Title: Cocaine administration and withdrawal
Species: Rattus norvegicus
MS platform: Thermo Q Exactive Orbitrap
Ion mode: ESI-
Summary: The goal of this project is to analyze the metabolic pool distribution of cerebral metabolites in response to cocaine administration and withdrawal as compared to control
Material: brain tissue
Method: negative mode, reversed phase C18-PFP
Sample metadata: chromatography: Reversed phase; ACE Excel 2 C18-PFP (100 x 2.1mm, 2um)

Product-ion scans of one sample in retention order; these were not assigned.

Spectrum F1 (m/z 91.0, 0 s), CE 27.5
| m/z | rel. int. |
|---|---|
| 59.0 | 5 |
| 71.0 | 6 |
| 89.0 | 3 |
| 91.0 | 100 |

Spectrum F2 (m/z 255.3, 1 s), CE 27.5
| m/z | rel. int. |
|---|---|
| 99.3 | 2 |
| 157.1 | 5 |
| 169.6 | 6 |
| 173.1 | 4 |
| 178.1 | 9 |
| 182.3 | 8 |
| 192.2 | 6 |
| 194.1 | 6 |
| 210.2 | 4 |
| 211.1 | 36 |
| 212.1 | 3 |
| 223.1 | 8 |
| 232.9 | 3 |
| 236.8 | 100 |
| 238.1 | 19 |
| 245.9 | 17 |
| 255.2 | 38 |

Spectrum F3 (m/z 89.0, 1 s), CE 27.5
| m/z | rel. int. |
|---|---|
| 89.0 | 100 |

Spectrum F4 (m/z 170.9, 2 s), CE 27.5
| m/z | rel. int. |
|---|---|
| 58.9 | 1 |
| 71.0 | 1 |
| 74.9 | 1 |
| 78.9 | 2 |
| 83.1 | 3 |
| 96.9 | 2 |
| 98.9 | 4 |
| 109.1 | 1 |
| 111.1 | 2 |
| 122.9 | 1 |
| 125.1 | 7 |
| 126.3 | 8 |
| 127.1 | 27 |
| 128.1 | 1 |
| 139.0 | 2 |
| 141.1 | 1 |
| 152.0 | 2 |
| 153.1 | 14 |
| 154.0 | 2 |
| 161.0 | 2 |
| 171.1 | 100 |

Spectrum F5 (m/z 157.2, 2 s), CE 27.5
| m/z | rel. int. |
|---|---|
| 83.0 | 1 |
| 84.9 | 2 |
| 101.0 | 2 |
| 112.0 | 2 |
| 113.0 | 4 |
| 116.8 | 1 |
| 130.0 | 1 |
| 137.7 | 1 |
| 139.1 | 6 |
| 139.8 | 1 |
| 157.0 | 100 |

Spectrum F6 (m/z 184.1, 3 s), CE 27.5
| m/z | rel. int. |
|---|---|
| 57.0 | 3 |
| 69.1 | 4 |
| 88.9 | 59 |
| 90.9 | 2 |
| 96.0 | 5 |
| 97.2 | 7 |
| 99.9 | 6 |
| 101.1 | 11 |
| 102.1 | 5 |
| 109.2 | 3 |
| 113.2 | 4 |
| 124.5 | 24 |
| 125.3 | 2 |
| 126.9 | 2 |
| 137.0 | 3 |
| 139.0 | 100 |
| 139.9 | 9 |
| 141.1 | 18 |
| 152.8 | 6 |
| 154.0 | 3 |
| 155.4 | 3 |
| 165.0 | 39 |
| 165.9 | 6 |
| 167.2 | 17 |

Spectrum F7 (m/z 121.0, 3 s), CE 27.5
| m/z | rel. int. |
|---|---|
| 76.9 | 4 |
| 120.9 | 100 |

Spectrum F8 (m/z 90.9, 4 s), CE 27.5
| m/z | rel. int. |
|---|---|
| 59.0 | 5 |
| 70.9 | 7 |
| 88.9 | 2 |
| 90.9 | 100 |

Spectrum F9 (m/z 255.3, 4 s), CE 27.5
| m/z | rel. int. |
|---|---|
| 107.0 | 3 |
| 112.9 | 2 |
| 149.5 | 2 |
| 158.2 | 5 |
| 175.4 | 6 |
| 180.5 | 4 |
| 210.1 | 12 |
| 211.2 | 14 |
| 214.9 | 8 |
| 216.0 | 5 |
| 219.9 | 7 |
| 234.1 | 4 |
| 235.8 | 20 |
| 236.9 | 100 |
| 238.0 | 14 |
| 242.8 | 4 |
| 245.8 | 7 |
| 246.8 | 12 |
| 255.1 | 37 |

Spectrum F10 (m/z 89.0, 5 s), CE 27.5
| m/z | rel. int. |
|---|---|
| 88.1 | 6 |
| 89.0 | 100 |

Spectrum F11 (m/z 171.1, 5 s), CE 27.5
| m/z | rel. int. |
|---|---|
| 56.9 | 4 |
| 75.0 | 1 |
| 98.2 | 4 |
| 99.3 | 2 |
| 112.0 | 1 |
| 113.2 | 5 |
| 125.0 | 7 |
| 126.2 | 5 |
| 127.1 | 34 |
| 128.1 | 3 |
| 143.2 | 1 |
| 152.1 | 1 |
| 153.1 | 25 |
| 154.1 | 2 |
| 156.0 | 2 |
| 171.2 | 100 |

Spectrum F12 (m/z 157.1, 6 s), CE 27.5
| m/z | rel. int. |
|---|---|
| 94.4 | 1 |
| 95.1 | 1 |
| 98.9 | 1 |
| 100.9 | 1 |
| 110.9 | 1 |
| 113.1 | 11 |
| 116.0 | 1 |
| 124.9 | 1 |
| 138.0 | 1 |
| 139.1 | 2 |
| 157.1 | 100 |

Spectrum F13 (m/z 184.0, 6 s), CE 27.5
| m/z | rel. int. |
|---|---|
| 69.0 | 11 |
| 70.9 | 8 |
| 73.0 | 9 |
| 88.9 | 43 |
| 97.1 | 2 |
| 101.1 | 14 |
| 109.0 | 19 |
| 121.2 | 12 |
| 122.1 | 4 |
| 123.1 | 5 |
| 125.0 | 9 |
| 135.0 | 3 |
| 137.2 | 2 |
| 139.0 | 100 |
| 140.1 | 10 |
| 141.0 | 20 |
| 151.3 | 2 |
| 154.8 | 25 |
| 156.9 | 9 |
| 165.0 | 64 |
| 166.0 | 33 |
| 167.2 | 2 |
| 174.0 | 14 |

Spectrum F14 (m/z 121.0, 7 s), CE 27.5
| m/z | rel. int. |
|---|---|
| 76.9 | 2 |
| 92.8 | 1 |
| 120.9 | 100 |

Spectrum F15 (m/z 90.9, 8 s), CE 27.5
| m/z | rel. int. |
|---|---|
| 59.0 | 6 |
| 71.1 | 6 |
| 88.9 | 3 |
| 90.9 | 100 |

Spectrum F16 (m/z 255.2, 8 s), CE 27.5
| m/z | rel. int. |
|---|---|
| 193.0 | 2 |
| 211.0 | 15 |
| 226.2 | 3 |
| 234.0 | 9 |
| 235.1 | 2 |
| 236.8 | 100 |
| 237.8 | 16 |
| 245.7 | 3 |
| 255.3 | 22 |

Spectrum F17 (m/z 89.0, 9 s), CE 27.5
| m/z | rel. int. |
|---|---|
| 87.9 | 4 |
| 88.9 | 100 |

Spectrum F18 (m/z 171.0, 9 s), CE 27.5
| m/z | rel. int. |
|---|---|
| 87.0 | 1 |
| 101.1 | 1 |
| 105.9 | 1 |
| 124.9 | 10 |
| 126.1 | 4 |
| 127.0 | 31 |
| 128.1 | 5 |
| 141.1 | 1 |
| 142.3 | 1 |
| 153.1 | 29 |
| 154.1 | 4 |
| 155.1 | 1 |
| 171.1 | 100 |

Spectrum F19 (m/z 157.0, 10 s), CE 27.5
| m/z | rel. int. |
|---|---|
| 87.0 | 1 |
| 97.0 | 1 |
| 101.0 | 1 |
| 111.0 | 1 |
| 113.1 | 6 |
| 116.7 | 1 |
| 125.1 | 1 |
| 127.1 | 1 |
| 128.0 | 2 |
| 129.9 | 1 |
| 137.9 | 2 |
| 139.0 | 5 |
| 139.9 | 1 |
| 141.1 | 1 |
| 157.0 | 100 |

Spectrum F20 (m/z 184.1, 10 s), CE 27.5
| m/z | rel. int. |
|---|---|
| 56.9 | 12 |
| 59.1 | 3 |
| 68.9 | 12 |
| 70.8 | 3 |
| 86.9 | 3 |
| 89.0 | 78 |
| 96.9 | 6 |
| 99.0 | 4 |
| 101.1 | 6 |
| 109.0 | 37 |
| 111.0 | 3 |
| 113.1 | 5 |
| 123.1 | 2 |
| 125.2 | 30 |
| 139.0 | 100 |
| 139.9 | 21 |
| 141.1 | 17 |
| 150.9 | 14 |
| 153.2 | 5 |
| 154.0 | 3 |
| 155.2 | 3 |
| 156.2 | 4 |
| 165.0 | 70 |
| 165.9 | 5 |
| 167.4 | 9 |
| 168.9 | 12 |

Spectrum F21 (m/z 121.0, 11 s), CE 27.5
| m/z | rel. int. |
|---|---|
| 77.0 | 3 |
| 121.0 | 100 |

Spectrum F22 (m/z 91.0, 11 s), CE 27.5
| m/z | rel. int. |
|---|---|
| 59.0 | 4 |
| 71.0 | 7 |
| 89.0 | 2 |
| 90.9 | 100 |

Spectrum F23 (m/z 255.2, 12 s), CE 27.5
| m/z | rel. int. |
|---|---|
| 114.9 | 3 |
| 117.4 | 2 |
| 140.0 | 6 |
| 152.8 | 11 |
| 193.3 | 3 |
| 210.6 | 19 |
| 227.3 | 3 |
| 234.3 | 3 |
| 236.0 | 26 |
| 236.9 | 100 |
| 237.8 | 16 |
| 245.2 | 11 |
| 245.8 | 4 |
| 253.7 | 3 |
| 255.1 | 46 |

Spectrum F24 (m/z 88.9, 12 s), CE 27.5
| m/z | rel. int. |
|---|---|
| 88.0 | 8 |
| 88.9 | 100 |

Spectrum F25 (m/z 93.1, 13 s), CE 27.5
| m/z | rel. int. |
|---|---|
| 92.2 | 8 |
| 92.9 | 100 |

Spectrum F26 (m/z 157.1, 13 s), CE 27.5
| m/z | rel. int. |
|---|---|
| 85.0 | 1 |
| 100.9 | 2 |
| 113.1 | 11 |
| 125.0 | 1 |
| 127.9 | 1 |
| 129.2 | 2 |
| 138.9 | 7 |
| 141.1 | 1 |
| 157.0 | 100 |

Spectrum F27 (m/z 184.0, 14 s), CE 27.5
| m/z | rel. int. |
|---|---|
| 57.1 | 9 |
| 83.0 | 4 |
| 85.0 | 12 |
| 86.9 | 10 |
| 88.9 | 60 |
| 92.0 | 6 |
| 101.0 | 4 |
| 107.9 | 4 |
| 109.0 | 5 |
| 110.1 | 3 |
| 111.0 | 14 |
| 121.2 | 6 |
| 125.1 | 15 |
| 133.0 | 2 |
| 138.9 | 100 |
| 140.1 | 12 |
| 141.1 | 12 |
| 154.0 | 7 |
| 155.1 | 22 |
| 156.4 | 7 |
| 165.0 | 58 |
| 166.0 | 5 |
| 167.2 | 18 |

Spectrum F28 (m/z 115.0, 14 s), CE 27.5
| m/z | rel. int. |
|---|---|
| 70.7 | 1 |
| 87.1 | 1 |
| 96.9 | 1 |
| 114.8 | 100 |

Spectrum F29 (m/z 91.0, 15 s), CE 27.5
| m/z | rel. int. |
|---|---|
| 58.9 | 3 |
| 71.0 | 8 |
| 89.1 | 3 |
| 91.0 | 100 |

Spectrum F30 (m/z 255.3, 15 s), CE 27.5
| m/z | rel. int. |
|---|---|
| 185.0 | 3 |
| 209.3 | 2 |
| 210.5 | 7 |
| 211.3 | 9 |
| 212.0 | 4 |
| 212.9 | 2 |
| 233.1 | 2 |
| 234.8 | 11 |
| 237.0 | 100 |
| 238.0 | 9 |
| 239.7 | 2 |
| 245.4 | 3 |
| 246.9 | 12 |
| 251.8 | 3 |
| 255.3 | 29 |
